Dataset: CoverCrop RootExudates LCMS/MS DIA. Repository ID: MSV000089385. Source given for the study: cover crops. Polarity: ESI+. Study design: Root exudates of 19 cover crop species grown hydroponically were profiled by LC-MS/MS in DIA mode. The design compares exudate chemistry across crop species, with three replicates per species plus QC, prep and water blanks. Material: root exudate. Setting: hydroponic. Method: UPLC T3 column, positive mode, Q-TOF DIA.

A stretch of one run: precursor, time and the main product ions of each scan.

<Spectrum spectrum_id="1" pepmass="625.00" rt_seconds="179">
<peak_mz>207.101 237.059 206.094 265.131 121.065 191.071 176.083 181.086 222.113 266.138 175.076 423.120 161.060 91.054 281.148 134.096 393.247 366.199 120.081 401.138 115.054 174.148 208.104 77.039 114.092 333.116 133.065 103.054</peak_mz>
<rel_int>100 74 73 71 69 57 48 35 32 31 30 26 26 24 23 22 22 21 20 19 18 17 17 16 16 16 16 15</rel_int>
</Spectrum>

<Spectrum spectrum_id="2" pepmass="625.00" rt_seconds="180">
<peak_mz>207.101 206.094 265.131 237.058 191.071 121.066 176.083 266.138 222.113 423.119 175.075 181.086 161.060 401.138 91.054 134.097 208.103 281.147 115.054 103.054 133.064 393.247 366.199 131.050 77.039 174.148 163.075 120.081</peak_mz>
<rel_int>100 70 68 58 58 53 48 30 30 28 27 25 24 20 19 17 17 16 15 15 15 15 14 13 12 12 12 12</rel_int>
</Spectrum>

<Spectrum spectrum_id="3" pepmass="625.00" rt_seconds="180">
<peak_mz>207.101 265.131 206.094 191.071 237.058 176.082 121.065 266.137 175.076 423.119 222.112 161.060 401.138 181.086 91.054 208.103 134.097 393.246 133.064 115.054 103.054 131.050 163.075 120.081 77.039 366.199 333.116 174.148</peak_mz>
<rel_int>100 71 70 58 50 46 44 30 29 28 27 25 20 19 16 16 15 15 15 14 14 13 13 11 11 11 11 11</rel_int>
</Spectrum>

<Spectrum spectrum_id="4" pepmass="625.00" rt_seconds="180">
<peak_mz>207.101 206.094 265.131 191.071 237.058 176.082 121.065 266.138 423.120 222.113 175.076 161.060 401.138 91.054 181.086 393.247 134.097 208.103 133.065 103.054 115.054 120.081 105.070 163.076 174.148 319.138 77.039 333.116</peak_mz>
<rel_int>100 71 69 56 48 45 37 29 29 28 27 24 21 18 17 17 16 16 15 15 14 13 12 12 12 12 12 12</rel_int>
</Spectrum>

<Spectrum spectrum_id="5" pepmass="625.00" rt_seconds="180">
<peak_mz>207.101 206.094 265.131 191.071 237.058 176.082 121.065 266.137 393.247 175.076 222.113 423.120 91.054 134.096 161.059 120.081 319.136 401.139 136.076 181.087 103.054 77.039 115.054 174.149 590.962 146.063 605.264 333.116</peak_mz>
<rel_int>100 71 71 57 51 44 39 30 30 29 28 27 26 24 22 21 20 20 20 19 19 18 18 18 18 18 18 18</rel_int>
</Spectrum>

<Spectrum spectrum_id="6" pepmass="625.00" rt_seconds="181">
<peak_mz>207.102 265.131 206.094 237.058 191.071 393.247 134.097 121.066 91.054 120.081 176.082 319.137 174.148 146.063 222.113 266.138 136.076 181.086 77.039 333.116 175.076 115.054 105.070 156.139 605.264 423.121 590.962 279.094</peak_mz>
<rel_int>100 71 69 65 56 53 52 50 49 49 43 39 33 32 31 31 31 30 29 28 28 26 26 26 25 25 25 24</rel_int>
</Spectrum>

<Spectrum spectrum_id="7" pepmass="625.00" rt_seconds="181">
<peak_mz>134.097 393.247 120.081 319.137 207.102 237.059 91.054 121.065 206.093 174.149 181.087 265.132 77.039 136.076 280.155 191.071 333.117 156.139 115.054 305.157 146.063 86.097 107.049 188.094 98.097 105.070 279.094 146.097</peak_mz>
<rel_int>100 92 82 80 78 77 76 63 56 51 50 47 47 46 46 46 40 39 38 38 38 37 36 34 33 33 33 33</rel_int>
</Spectrum>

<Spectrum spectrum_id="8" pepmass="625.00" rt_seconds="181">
<peak_mz>134.097 393.246 319.137 91.055 120.081 237.059 121.066 280.155 174.148 188.094 181.087 77.039 305.157 146.064 136.076 279.094 207.101 86.097 333.116 105.070 608.230 107.050 179.094 115.054 152.069 156.138 98.097 146.095</peak_mz>
<rel_int>100 84 66 58 53 52 42 42 41 40 37 35 33 33 29 29 28 28 28 28 27 26 26 26 25 25 25 24</rel_int>
</Spectrum>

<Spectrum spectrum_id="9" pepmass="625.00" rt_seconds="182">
<peak_mz>134.097 393.246 319.137 91.054 188.093 237.058 305.157 120.081 280.156 174.148 608.230 121.065 77.039 146.064 181.087 138.055 204.088 86.097 105.071 279.094 333.117 98.097 179.093 264.159 115.055 317.120 156.139 146.097</peak_mz>
<rel_int>100 81 70 54 52 49 46 44 43 41 41 38 37 36 36 35 33 29 28 28 27 27 27 27 27 26 25 25</rel_int>
</Spectrum>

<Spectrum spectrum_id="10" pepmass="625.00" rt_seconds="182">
<peak_mz>393.246 134.097 319.136 305.157 91.054 188.093 608.230 146.063 237.058 138.055 120.081 174.148 181.087 121.066 204.088 77.039 280.156 317.121 98.097 107.049 86.096 333.115 455.152 152.070 115.054 128.067 136.076 201.046</peak_mz>
<rel_int>100 94 83 73 60 58 54 53 52 51 48 46 45 44 43 41 39 36 35 33 32 32 32 30 30 30 29 29</rel_int>
</Spectrum>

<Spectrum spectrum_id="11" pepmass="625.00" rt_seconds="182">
<peak_mz>393.247 305.157 319.137 91.054 134.096 237.058 146.063 138.055 188.093 181.086 77.039 121.065 174.148 317.121 608.230 120.081 204.088 455.152 152.070 86.097 98.096 115.054 107.049 160.111 280.155 105.070 136.076 147.084</peak_mz>
<rel_int>100 87 85 61 60 58 56 50 46 45 43 42 41 41 40 40 37 34 33 32 32 31 29 29 29 28 28 28</rel_int>
</Spectrum>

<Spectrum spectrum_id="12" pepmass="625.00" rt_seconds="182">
<peak_mz>305.157 393.247 319.137 237.059 91.054 146.064 181.087 317.121 174.148 121.065 77.039 120.082 138.056 134.096 455.153 147.085 152.070 279.094 188.094 115.054 451.216 333.116 98.097 107.049 136.076 86.096 264.160 204.089</peak_mz>
<rel_int>100 81 70 56 50 48 42 38 37 37 34 34 31 30 28 28 27 26 26 25 25 24 24 23 23 23 23 22</rel_int>
</Spectrum>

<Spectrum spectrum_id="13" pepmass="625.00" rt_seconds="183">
<peak_mz>305.157 393.246 319.136 237.058 181.086 91.054 174.148 146.064 121.065 120.081 317.121 77.039 130.051 455.152 147.088 107.050 138.055 115.054 279.094 98.097 152.070 451.213 86.096 105.070 160.111 326.106 264.159 100.112</peak_mz>
<rel_int>100 77 60 55 41 37 29 28 26 26 26 25 25 24 20 20 20 20 19 18 18 18 18 18 17 17 17 17</rel_int>
</Spectrum>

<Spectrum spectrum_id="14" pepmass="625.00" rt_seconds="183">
<peak_mz>305.157 237.058 393.247 319.136 181.086 91.054 77.039 120.081 130.050 121.065 326.106 174.149 455.152 146.063 385.143 107.050 100.112 306.162 317.120 84.045 264.159 451.212 105.070 279.093 115.055 86.097 136.075 201.047</peak_mz>
<rel_int>100 72 66 55 50 31 23 22 22 22 22 21 21 19 19 18 17 16 16 16 16 15 15 15 15 15 15 14</rel_int>
</Spectrum>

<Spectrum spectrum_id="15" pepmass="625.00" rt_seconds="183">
<peak_mz>305.157 237.058 181.086 393.247 319.136 91.054 326.107 130.051 121.065 385.143 455.154 77.039 120.081 174.148 100.112 264.159 160.111 84.045 306.162 107.050 115.054 86.097 98.096 222.113 451.213 225.058 190.123 279.092</peak_mz>
<rel_int>100 79 53 50 43 27 25 24 21 19 19 19 19 18 15 14 14 14 13 12 12 12 12 12 12 12 11 11</rel_int>
</Spectrum>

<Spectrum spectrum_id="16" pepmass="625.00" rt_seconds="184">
<peak_mz>305.157 237.058 181.086 393.246 319.137 130.051 91.054 326.105 385.144 77.039 121.065 455.151 174.148 147.091 120.081 100.113 306.162 84.045 115.055 264.160 160.111 107.050 358.269 451.214 225.058 279.092 98.097 86.097</peak_mz>
<rel_int>100 74 51 41 36 24 22 21 19 18 17 16 15 15 15 14 14 12 12 12 12 12 11 11 11 11 10 10</rel_int>
</Spectrum>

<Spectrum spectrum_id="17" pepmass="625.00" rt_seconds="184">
<peak_mz>305.157 237.058 181.086 393.247 319.137 91.054 130.051 121.065 326.107 77.039 358.269 264.160 455.153 120.081 385.143 100.112 306.162 174.148 147.091 84.045 107.049 115.055 451.214 98.097 160.112 116.107 190.123 136.076</peak_mz>
<rel_int>100 51 34 31 26 20 20 18 15 15 14 14 14 14 13 13 13 13 13 11 9 9 9 9 9 8 8 8</rel_int>
</Spectrum>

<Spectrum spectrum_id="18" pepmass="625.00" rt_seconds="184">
<peak_mz>305.157 237.058 393.247 181.086 91.054 319.136 358.270 121.065 130.051 264.160 455.152 77.039 100.112 306.161 120.081 147.091 107.050 174.148 84.045 326.105 190.123 220.134 385.142 212.129 160.112 115.054 86.097 105.070</peak_mz>
<rel_int>100 30 27 22 20 19 19 19 18 14 14 13 13 12 12 11 11 11 9 9 8 8 8 8 8 8 8 7</rel_int>
</Spectrum>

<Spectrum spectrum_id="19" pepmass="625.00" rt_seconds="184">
<peak_mz>305.157 393.247 121.065 91.055 358.269 237.058 130.051 319.136 77.039 455.152 264.160 181.087 306.161 120.081 100.112 107.074 107.049 174.148 84.044 160.112 220.133 451.214 114.092 146.096 98.097 86.097 115.054 333.116</peak_mz>
<rel_int>100 26 22 20 19 17 16 16 14 14 13 13 12 12 11 11 10 9 8 8 8 7 7 7 7 7 7 7</rel_int>
</Spectrum>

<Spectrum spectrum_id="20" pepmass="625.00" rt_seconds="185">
<peak_mz>305.157 121.065 393.246 91.054 130.051 455.153 319.137 77.039 306.161 107.074 358.270 120.081 107.049 100.112 264.159 237.058 220.132 84.045 174.148 181.086 451.214 103.055 146.096 333.115 160.111 212.128 208.133 93.070</peak_mz>
<rel_int>100 26 23 20 16 15 14 14 13 13 13 11 10 10 9 9 9 8 8 8 7 7 7 7 7 6 6 6</rel_int>
</Spectrum>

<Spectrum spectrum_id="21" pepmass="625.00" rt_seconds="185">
<peak_mz>305.157 121.065 393.246 91.054 455.152 130.051 107.074 77.039 319.136 306.162 120.081 100.112 220.133 107.049 84.045 358.270 103.054 174.148 333.115 146.096 212.128 208.133 451.214 264.160 106.066 93.070 105.069 160.112</peak_mz>
<rel_int>100 27 22 21 19 18 15 15 14 13 12 11 10 10 9 9 8 8 8 7 7 7 7 7 7 6 6 6</rel_int>
</Spectrum>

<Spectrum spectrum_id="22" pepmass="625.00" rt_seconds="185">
<peak_mz>305.157 121.065 455.152 91.054 393.246 130.051 107.074 120.081 77.039 319.136 306.161 220.133 84.044 100.112 107.049 333.115 212.129 146.096 208.134 103.054 105.070 238.144 174.148 451.214 93.069 229.153 358.270 115.055</peak_mz>
<rel_int>100 29 23 21 21 19 15 14 14 13 13 12 10 10 8 8 8 7 7 7 7 6 6 6 6 6 6 6</rel_int>
</Spectrum>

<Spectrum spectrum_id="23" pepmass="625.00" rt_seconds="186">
<peak_mz>305.157 121.065 455.152 393.247 130.051 91.054 120.081 220.133 107.074 319.137 306.161 77.039 84.044 238.144 100.112 212.128 146.097 333.115 105.070 208.133 160.112 106.066 107.049 103.054 451.214 174.149 264.160 133.100</peak_mz>
<rel_int>100 29 23 22 21 20 18 16 16 13 13 13 11 10 10 9 8 8 7 7 7 7 7 6 6 6 6 5</rel_int>
</Spectrum>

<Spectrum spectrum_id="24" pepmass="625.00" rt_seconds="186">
<peak_mz>305.157 121.065 120.081 220.133 393.246 91.054 455.152 130.051 107.074 319.137 238.144 77.039 306.161 84.045 100.112 146.096 333.115 133.100 160.112 212.128 105.070 208.133 174.130 106.066 190.123 103.054 264.159 451.215</peak_mz>
<rel_int>100 29 24 23 23 21 19 19 17 16 14 13 13 11 10 9 9 8 8 8 8 7 7 7 6 6 6 6</rel_int>
</Spectrum>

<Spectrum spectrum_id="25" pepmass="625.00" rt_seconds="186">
<peak_mz>305.157 120.081 121.065 220.133 393.246 91.054 238.144 107.074 319.136 130.051 455.151 306.162 77.039 333.116 160.111 146.096 133.100 84.045 105.070 190.123 100.113 208.134 106.066 264.160 137.084 174.127 115.054 93.070</peak_mz>
<rel_int>100 28 28 27 23 22 17 17 15 15 14 13 12 12 10 9 9 8 8 8 8 7 7 6 6 6 6 6</rel_int>
</Spectrum>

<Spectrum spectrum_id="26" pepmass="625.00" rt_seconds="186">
<peak_mz>305.157 120.081 220.133 121.065 393.247 91.054 238.144 107.074 333.115 319.137 306.161 174.132 455.153 160.112 130.051 77.039 133.101 105.070 146.096 208.133 159.104 190.123 137.084 275.111 106.066 100.112 115.054 119.083</peak_mz>
<rel_int>100 33 28 27 24 22 20 17 15 14 13 12 12 10 10 10 9 9 9 8 7 7 7 7 6 6 6 6</rel_int>
</Spectrum>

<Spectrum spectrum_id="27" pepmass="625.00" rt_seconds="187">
<peak_mz>305.157 120.081 121.066 220.133 393.247 91.054 333.116 107.074 238.144 319.137 306.161 455.152 275.110 208.134 133.100 160.112 105.070 77.039 174.129 146.096 237.058 137.084 115.054 159.103 451.215 145.089 493.189 106.066</peak_mz>
<rel_int>100 31 28 27 25 22 22 21 19 14 12 11 10 10 10 9 9 9 8 7 6 6 6 6 6 6 6 6</rel_int>
</Spectrum>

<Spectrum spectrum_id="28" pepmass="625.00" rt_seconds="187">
<peak_mz>305.157 120.081 333.115 121.066 393.247 220.133 107.074 91.054 238.144 319.136 306.161 455.152 208.134 275.110 237.059 133.100 105.070 493.188 181.086 77.039 137.084 160.111 159.103 174.127 146.096 451.215 158.096 115.054</peak_mz>
<rel_int>100 29 26 25 24 24 22 20 19 15 14 12 10 10 9 9 8 8 7 7 6 6 6 6 5 5 5 5</rel_int>
</Spectrum>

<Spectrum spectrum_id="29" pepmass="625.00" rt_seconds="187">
<peak_mz>305.157 120.081 393.247 121.065 220.133 107.073 333.116 238.144 319.137 91.054 306.161 493.188 455.152 208.134 237.058 174.131 133.100 181.086 275.111 105.070 114.092 137.084 358.270 159.104 77.039 261.131 100.113 158.096</peak_mz>
<rel_int>100 28 24 24 22 21 20 18 18 18 13 12 12 10 10 10 9 8 8 7 6 6 6 6 6 6 5 5</rel_int>
</Spectrum>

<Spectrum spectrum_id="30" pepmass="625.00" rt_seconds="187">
<peak_mz>305.157 120.081 393.247 319.136 121.066 220.133 238.144 493.188 91.054 107.074 333.115 306.161 455.151 174.131 133.100 237.058 358.269 105.070 261.131 208.134 181.086 114.091 137.083 159.104 77.039 101.060 275.109 100.112</peak_mz>
<rel_int>100 31 28 27 23 22 20 19 17 15 13 12 12 10 10 10 9 8 8 8 7 7 6 6 6 5 5 5</rel_int>
</Spectrum>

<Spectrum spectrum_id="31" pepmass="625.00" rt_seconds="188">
<peak_mz>305.157 120.081 319.136 393.247 220.133 238.144 121.066 493.189 91.054 306.161 133.100 107.074 261.131 358.270 174.128 105.070 455.151 137.084 237.059 159.104 333.115 158.097 77.039 114.091 394.249 181.087 208.134 119.074</peak_mz>
<rel_int>100 35 34 29 25 24 23 17 17 14 12 10 10 9 9 9 8 7 7 7 7 6 6 6 6 5 5 5</rel_int>
</Spectrum>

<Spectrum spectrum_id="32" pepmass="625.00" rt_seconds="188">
<peak_mz>305.157 120.081 393.247 319.137 220.133 238.144 121.066 91.054 174.131 306.161 133.100 493.189 105.070 261.130 137.083 159.103 358.270 77.039 158.097 119.074 114.092 394.249 145.089 101.060 118.066 455.153 93.070 146.096</peak_mz>
<rel_int>100 37 31 30 27 25 22 16 14 13 12 11 8 8 7 7 6 6 6 5 5 5 5 5 5 4 4 4</rel_int>
</Spectrum>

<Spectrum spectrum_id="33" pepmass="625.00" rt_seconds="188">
<peak_mz>305.157 393.247 120.081 220.133 238.144 121.065 319.136 91.054 306.161 174.131 133.100 105.070 137.084 394.249 159.104 493.189 158.096 119.074 261.131 145.089 77.039 114.092</peak_mz>
<rel_int>100 29 27 20 19 18 16 13 13 10 9 6 6 5 5 5 5 5 4 4 4 4</rel_int>
</Spectrum>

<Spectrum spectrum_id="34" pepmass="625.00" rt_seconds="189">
<peak_mz>305.157 393.247 121.066 120.081 306.161 220.133 91.054 238.144 319.137 394.250 133.100 174.130</peak_mz>
<rel_int>100 29 19 17 14 13 12 12 7 6 6 5</rel_int>
</Spectrum>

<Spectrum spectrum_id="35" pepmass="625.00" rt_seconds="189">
<peak_mz>305.157 393.247 121.065 306.161 91.054 120.081 220.133 238.144 394.249</peak_mz>
<rel_int>100 30 24 15 13 11 8 7 6</rel_int>
</Spectrum>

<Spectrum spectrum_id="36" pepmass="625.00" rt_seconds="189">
<peak_mz>305.158 393.247 121.065 306.161 91.054 120.081 394.249 150.079 220.133 238.144</peak_mz>
<rel_int>100 32 27 15 15 8 6 5 5 4</rel_int>
</Spectrum>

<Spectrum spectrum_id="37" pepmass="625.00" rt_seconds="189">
<peak_mz>305.157 393.247 121.065 91.054 150.078 306.161 120.081 394.249 101.060 93.070 220.133 114.092</peak_mz>
<rel_int>100 42 36 19 14 13 8 8 5 4 4 4</rel_int>
</Spectrum>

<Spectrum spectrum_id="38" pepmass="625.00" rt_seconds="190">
<peak_mz>305.157 393.246 121.065 150.078 91.054 394.249 306.161 120.081 101.060 295.115 164.107 134.097 174.148 114.092 93.069 105.070 146.096 451.215 220.134 77.039 122.066 279.094 283.129 160.111 107.049 136.076 138.064 115.054</peak_mz>
<rel_int>100 83 46 35 26 15 14 13 10 7 7 7 7 7 7 6 6 6 5 5 5 5 5 5 5 5 4 4</rel_int>
</Spectrum>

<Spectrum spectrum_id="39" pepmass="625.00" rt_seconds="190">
<peak_mz>393.247 305.157 150.078 121.065 394.250 91.054 120.081 101.060 164.108 134.097 114.092 174.148 295.115 146.096 227.175 306.161 105.070 107.050 451.214 93.070 264.159 136.076 77.039 115.054</peak_mz>
<rel_int>100 40 29 25 20 18 11 8 7 7 7 7 7 5 5 5 5 5 5 5 5 5 4 4</rel_int>
</Spectrum>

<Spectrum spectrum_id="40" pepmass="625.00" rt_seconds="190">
<peak_mz>393.247 394.250 150.079 305.157 121.065 91.055 120.081 101.060 114.092 227.176 134.097 164.107 174.149 107.050 105.070 146.096 259.085 295.116</peak_mz>
<rel_int>100 20 16 13 12 11 9 8 7 6 6 6 5 5 4 4 4 4</rel_int>
</Spectrum>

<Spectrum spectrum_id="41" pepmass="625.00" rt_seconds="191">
<peak_mz>393.247 394.250 150.079 120.081 91.055 101.060 114.092 134.097 107.050 358.270 164.107 121.065 227.176 174.148 146.097 105.070 305.157 451.216 259.084 188.083 214.062 77.039 145.062 160.112</peak_mz>
<rel_int>100 20 10 10 9 9 8 7 7 7 7 7 6 6 5 5 5 5 5 5 4 4 4 4</rel_int>
</Spectrum>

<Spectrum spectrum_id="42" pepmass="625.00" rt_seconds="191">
<peak_mz>393.247 394.250 120.081 91.054 358.270 114.092 101.060 164.108 134.097 146.097 227.176 174.148 188.085 107.049 105.070 259.083 121.065 160.112 214.062 98.097 145.091 115.054 279.094 77.039 451.214 107.075 121.089 201.048</peak_mz>
<rel_int>100 19 14 13 11 11 11 10 10 9 9 8 8 8 8 8 8 7 7 7 6 6 6 6 6 6 5 5</rel_int>
</Spectrum>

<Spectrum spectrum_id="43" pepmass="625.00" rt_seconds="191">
<peak_mz>393.247 120.081 91.055 358.271 394.250 174.148 164.107 134.097 146.097 160.112 259.084 114.092 101.060 105.070 214.062 107.074 188.082 107.050 115.055 98.097 77.039 136.076 222.149 220.134 116.108 162.091 145.089 150.090</peak_mz>
<rel_int>100 24 21 19 18 17 16 16 16 15 15 15 15 14 13 12 12 11 11 11 10 10 10 10 9 9 9 9</rel_int>
</Spectrum>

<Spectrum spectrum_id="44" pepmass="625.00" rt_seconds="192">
<peak_mz>393.246 120.081 91.054 259.084 164.107 174.149 146.096 134.097 188.083 160.112 105.070 214.062 107.076 358.270 114.092 394.249 115.054 222.149 137.086 77.039 279.094 98.097 86.097 101.060 176.144 220.134 451.215 107.049</peak_mz>
<rel_int>100 49 36 34 33 31 31 30 28 27 27 27 27 25 22 20 19 19 19 19 18 18 18 18 17 17 17 17</rel_int>
</Spectrum>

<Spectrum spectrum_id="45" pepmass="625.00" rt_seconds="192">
<peak_mz>393.246 120.081 164.107 91.054 259.084 134.097 174.148 146.097 105.070 188.083 214.062 160.112 77.039 98.097 222.149 115.055 86.097 107.074 136.076 114.092 150.092 137.085 358.270 220.134 201.046 121.066 186.127 145.089</peak_mz>
<rel_int>100 84 74 71 61 59 56 54 53 51 49 46 38 38 36 35 35 33 33 31 30 30 30 30 30 29 28 28</rel_int>
</Spectrum>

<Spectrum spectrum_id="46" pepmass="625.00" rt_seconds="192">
<peak_mz>164.107 120.081 91.054 393.246 134.097 259.084 214.062 174.148 105.070 146.097 188.082 160.112 98.097 107.079 86.096 222.149 145.093 77.039 115.054 392.215 119.084 358.270 137.085 136.076 121.065 116.108 128.064 186.127</peak_mz>
<rel_int>100 91 75 73 68 66 63 59 58 57 51 45 43 43 43 40 38 38 37 37 37 36 34 32 32 32 32 31</rel_int>
</Spectrum>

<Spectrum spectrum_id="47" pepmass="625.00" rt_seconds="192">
<peak_mz>164.107 120.081 91.054 134.097 259.084 393.246 174.149 214.061 146.096 105.070 188.083 358.270 145.092 86.097 186.127 222.149 160.112 98.096 115.054 77.039 392.215 136.076 279.095 121.065 403.159 201.048 380.215 162.091</peak_mz>
<rel_int>100 67 60 57 51 48 46 44 44 42 41 39 35 32 31 31 29 28 28 27 27 27 27 26 25 25 25 24</rel_int>
</Spectrum>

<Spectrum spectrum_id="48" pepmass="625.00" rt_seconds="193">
<peak_mz>164.107 91.054 358.271 120.081 134.097 259.083 174.148 214.062 393.246 105.070 146.097 188.083 86.097 98.097 392.215 115.055 186.127 136.076 77.039 131.079 279.094 380.216 222.149 162.092 403.157 145.087 121.065 122.097</peak_mz>
<rel_int>100 57 56 55 55 45 45 42 41 39 37 36 32 31 30 29 28 28 27 26 26 26 25 25 24 24 23 23</rel_int>
</Spectrum>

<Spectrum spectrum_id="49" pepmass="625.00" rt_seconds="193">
<peak_mz>164.106 134.097 91.054 120.081 259.084 214.062 393.246 358.271 174.149 105.070 188.082 145.091 146.096 380.215 392.215 86.097 98.097 186.127 77.039 115.054 163.100 136.076 121.065 403.158 160.111 122.097 222.149 144.081</peak_mz>
<rel_int>100 67 60 57 56 56 54 51 50 48 46 40 39 38 36 34 34 32 30 30 30 29 28 27 27 27 26 26</rel_int>
</Spectrum>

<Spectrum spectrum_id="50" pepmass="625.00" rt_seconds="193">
<peak_mz>164.107 259.083 214.062 134.097 188.083 91.054 380.216 393.246 120.081 105.070 174.148 358.271 392.215 86.097 163.100 98.097 145.089 146.096 115.054 136.076 160.112 116.108 202.061 135.104 222.150 186.127 403.157 279.095</peak_mz>
<rel_int>100 89 86 84 76 72 69 66 63 59 55 44 44 44 42 41 40 39 37 36 36 35 35 34 33 32 32 32</rel_int>
</Spectrum>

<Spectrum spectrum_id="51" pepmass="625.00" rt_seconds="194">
<peak_mz>259.083 214.062 188.083 380.215 134.097 393.246 105.070 91.054 164.107 120.081 392.215 174.148 163.100 98.097 146.097 145.089 135.104 136.076 86.097 403.159 115.055 222.149 160.112 116.107 144.102 77.039 150.093 162.092</peak_mz>
<rel_int>100 96 82 64 59 57 56 54 52 41 40 39 35 34 33 30 30 29 28 28 26 25 25 25 25 23 23 22</rel_int>
</Spectrum>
